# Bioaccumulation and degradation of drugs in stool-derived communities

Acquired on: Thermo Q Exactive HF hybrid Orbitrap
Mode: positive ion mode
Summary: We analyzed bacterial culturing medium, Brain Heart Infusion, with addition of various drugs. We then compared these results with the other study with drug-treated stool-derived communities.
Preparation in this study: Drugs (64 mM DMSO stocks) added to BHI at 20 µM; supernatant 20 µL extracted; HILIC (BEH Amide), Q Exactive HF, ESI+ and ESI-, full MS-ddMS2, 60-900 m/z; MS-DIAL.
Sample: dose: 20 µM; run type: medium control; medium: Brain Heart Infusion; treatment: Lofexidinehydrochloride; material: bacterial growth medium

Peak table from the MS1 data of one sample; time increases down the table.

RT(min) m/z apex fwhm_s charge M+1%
0.78 314.208 1.0e7 6 1 15
0.81 102.128 1.0e7 13 - -
0.81 140.071 8.9e6 8 1 8
0.81 213.139 8.1e6 6 1 15
0.81 141.959 6.4e6 16 1 4
0.82 79.022 4.0e8 5 1 3
0.83 165.139 2.5e7 6 1 10
0.83 182.985 2.3e7 15 1 5
0.83 191.154 9.8e6 4 1 12
0.83 185.092 5.2e6 5 1 8
0.84 199.123 9.3e6 7 1 16
0.84 293.113 7.7e6 4 - -
0.84 157.097 5.2e6 5 - -
0.84 97.076 1.1e7 1 - -
0.84 64.759 8.7e6 1 - -
0.86 79.023 5.5e6 4 - -
0.86 64.760 1.8e7 6 - -
0.86 97.076 1.6e7 2 - -
0.86 64.759 1.4e7 4 - -
0.86 65.259 1.1e7 5 - -
0.86 65.258 9.1e6 2 - -
0.86 263.043 7.5e6 6 - -
0.86 261.053 6.5e6 6 - -
0.87 250.116 5.6e6 5 - -
0.88 298.097 8.9e7 6 1 12
0.88 228.134 5.0e7 7 1 11
0.88 211.108 9.6e6 7 1 12
0.89 151.123 3.1e7 7 1 10
0.91 243.134 8.9e6 5 1 14
0.92 185.107 8.2e6 6 1 12
0.93 97.076 2.2e7 4 - -
0.94 262.119 5.7e6 7 - -
0.95 259.040 1.9e9 8 1 12
0.95 263.034 1.9e8 8 1 12
0.95 98.085 1.3e7 6 - -
0.95 261.024 1.2e7 7 - -
0.95 261.021 1.0e7 8 1 8
0.95 64.760 1.8e7 4 - -
0.95 64.759 1.8e7 2 - -
0.95 65.260 1.2e7 3 - -
0.95 261.053 8.0e6 3 - -
0.95 262.034 6.4e6 7 - -
0.95 186.076 5.5e6 7 1 11
0.96 132.102 1.5e7 9 - -
0.96 183.092 5.6e6 4 - -
0.97 220.118 6.2e7 4 1 10
0.97 225.123 1.3e7 9 - -
0.97 242.100 6.0e6 4 1 13
0.98 264.132 1.2e7 8 - -
1.00 242.150 7.0e7 9 1 9
1.00 199.108 3.6e7 7 1 10
1.00 124.087 7.2e6 21 - -
1.01 79.022 1.1e8 6 - -
1.03 132.102 2.3e7 9 - -
1.03 411.260 2.2e7 7 1 21
1.03 175.108 1.3e7 5 1 8
1.03 330.203 1.2e7 11 - -
1.03 185.092 1.2e7 7 1 8
1.03 276.134 7.2e6 8 1 16
1.03 86.097 6.7e6 12 1 7
1.03 427.255 8.0e6 10 - -
1.05 79.022 9.0e7 4 - -
1.05 124.039 3.6e7 5 1 6
1.05 214.119 1.3e7 6 1 9
1.05 81.017 5.2e6 23 - -
1.07 102.128 1.2e7 10 - -
1.08 227.103 3.9e7 4 1 10
1.09 209.092 8.6e6 8 1 11
1.09 140.082 9.8e6 6 1 6
1.09 150.078 7.5e6 7 1 6
1.10 124.087 7.9e6 7 - -
1.11 195.149 6.2e6 9 1 12
1.13 170.081 2.2e7 8 1 8
1.14 212.103 6.0e7 7 1 10
1.15 79.022 7.0e7 2 - -
1.15 178.134 9.8e6 7 - -
1.15 171.077 6.2e6 4 - -
1.16 195.077 2.3e7 7 1 9
1.17 226.119 1.6e7 8 1 12
1.17 137.107 3.6e7 5 - -
1.17 184.108 1.1e7 8 1 9
1.17 181.097 7.8e6 9 1 11
1.19 88.112 6.0e6 5 - -
1.20 245.096 5.5e7 9 1 10
1.20 124.087 9.2e6 5 - -
1.20 290.153 5.2e6 7 - -
1.20 137.107 3.9e7 4 1 9
1.20 149.107 9.6e6 7 - -
1.23 124.087 9.7e6 4 - -
1.23 88.112 7.0e6 4 1 6
1.26 79.022 6.9e7 3 - -
1.26 276.134 4.3e7 9 1 15
1.26 228.134 8.1e6 9 1 9
1.28 86.060 1.1e7 5 1 4
1.28 147.077 9.6e6 4 1 6
1.29 206.102 1.7e7 7 1 9
1.31 79.022 6.0e7 8 - -
1.31 124.087 1.0e7 3 - -
1.31 183.113 7.8e6 11 - -
1.37 123.092 3.1e7 8 1 8
1.37 167.118 6.0e6 10 1 10
1.38 124.087 9.3e6 5 - -
1.38 135.092 8.2e6 8 1 9
1.38 118.086 7.8e6 19 1 7
1.39 227.103 2.4e7 5 1 11
1.40 427.255 6.5e6 8 1 25
1.42 234.085 5.4e6 8 1 11
1.44 196.170 1.9e7 118 - -
1.44 132.102 1.2e7 18 - -
1.44 198.185 8.5e6 99 - -
1.44 102.128 7.3e6 20 - -
1.44 163.133 6.7e6 103 - -
1.44 74.097 5.4e6 2 - -
1.45 212.103 7.0e7 8 1 10
1.45 158.081 3.1e7 7 1 7
1.48 79.022 4.9e7 6 - -
1.50 118.086 5.6e6 5 - -
1.54 79.022 4.1e7 2 - -
1.54 184.064 3.2e7 7 1 5
1.54 88.112 1.4e7 12 1 6
1.55 245.096 3.5e7 8 1 10
1.55 124.087 1.2e7 11 1 7
1.56 226.119 1.3e7 7 1 10
1.58 136.062 1.2e8 2 - -
1.59 79.022 4.8e7 2 - -
1.59 109.076 2.0e7 5 1 6
1.60 102.128 7.9e6 3 - -
1.61 118.086 5.9e6 39 - -
1.62 137.065 2.1e7 3 1 2
1.62 328.187 1.1e7 5 1 16
1.62 153.102 8.1e6 7 - -
1.63 136.062 4.0e8 3 1 5
1.63 243.134 6.4e7 5 1 12
1.63 378.189 1.3e7 4 1 17
1.63 485.261 1.2e7 4 1 24
1.64 102.128 1.0e7 3 - -
1.64 137.059 7.0e6 5 1 7
1.65 194.165 7.6e6 6 1 14
1.65 105.070 2.8e7 7 1 8
1.65 122.097 2.4e7 6 1 10
1.67 186.087 5.2e6 4 1 8
1.67 219.080 1.5e7 4 1 9
1.67 272.100 1.3e7 3 1 9
1.68 102.128 1.3e7 3 - -
1.68 132.102 1.1e7 13 - -
1.68 192.159 5.3e6 6 1 10
1.68 74.097 5.2e6 3 - -
1.69 137.046 1.9e8 4 1 5
1.71 404.143 3.5e7 3 1 16
1.71 164.082 3.3e7 4 1 9
1.71 277.051 1.4e7 3 1 13
1.71 206.102 1.4e7 6 1 10
1.71 74.097 6.6e6 6 - -
1.71 214.090 4.1e7 53 - -
1.72 268.104 5.2e8 5 1 11
1.72 250.105 1.1e7 2 1 10
1.72 183.076 6.4e6 4 1 10
1.72 67.025 5.9e6 5 - -
1.73 200.103 1.1e7 4 1 10
1.73 60.045 5.8e6 13 - -
1.73 381.163 5.1e6 4 1 19
1.74 79.022 3.7e7 3 - -
1.74 86.097 8.6e6 2 1 7
1.74 117.085 6.2e6 2 - -
1.74 223.144 5.7e6 3 1 16
1.74 95.061 1.5e7 4 1 6
1.76 114.066 1.3e9 4 1 0
1.76 227.125 2.8e8 3 1 9
1.76 115.070 5.5e7 4 1 2
1.76 228.122 5.9e6 3 - -
1.76 129.102 1.4e7 4 - -
1.76 115.063 1.3e7 4 1 4
1.76 172.119 7.8e6 3 - -
1.76 99.092 6.4e6 3 - -
1.77 102.128 1.7e7 12 - -
1.77 88.112 8.4e6 11 - -
1.78 84.081 9.8e6 4 - -
1.78 104.103 1.2e7 1 - -
1.78 86.097 1.1e7 3 - -
1.80 167.093 9.1e6 5 - -
1.81 104.107 2.5e9 4 1 0
1.81 113.164 1.6e7 4 1 7
1.82 105.111 1.4e8 4 1 3
1.84 104.088 1.2e7 2 - -
1.84 104.128 9.3e6 2 1 11
1.85 124.087 1.2e7 9 1 9
1.86 409.245 6.2e6 4 1 21
1.86 140.082 1.1e7 3 1 6
1.86 156.077 5.2e6 3 - -
1.87 88.112 1.0e7 3 1 5
1.88 194.165 2.3e7 3 1 11
1.88 211.119 9.1e6 3 1 9
1.88 79.022 2.7e7 3 - -
1.88 602.265 8.6e6 5 1 29
1.89 340.187 6.5e6 5 1 18
1.90 166.072 1.6e7 3 1 6
1.90 358.270 1.1e7 4 1 20
1.90 314.171 8.3e6 4 1 16
1.90 88.076 5.5e6 2 1 5
1.90 154.072 1.5e7 3 1 6
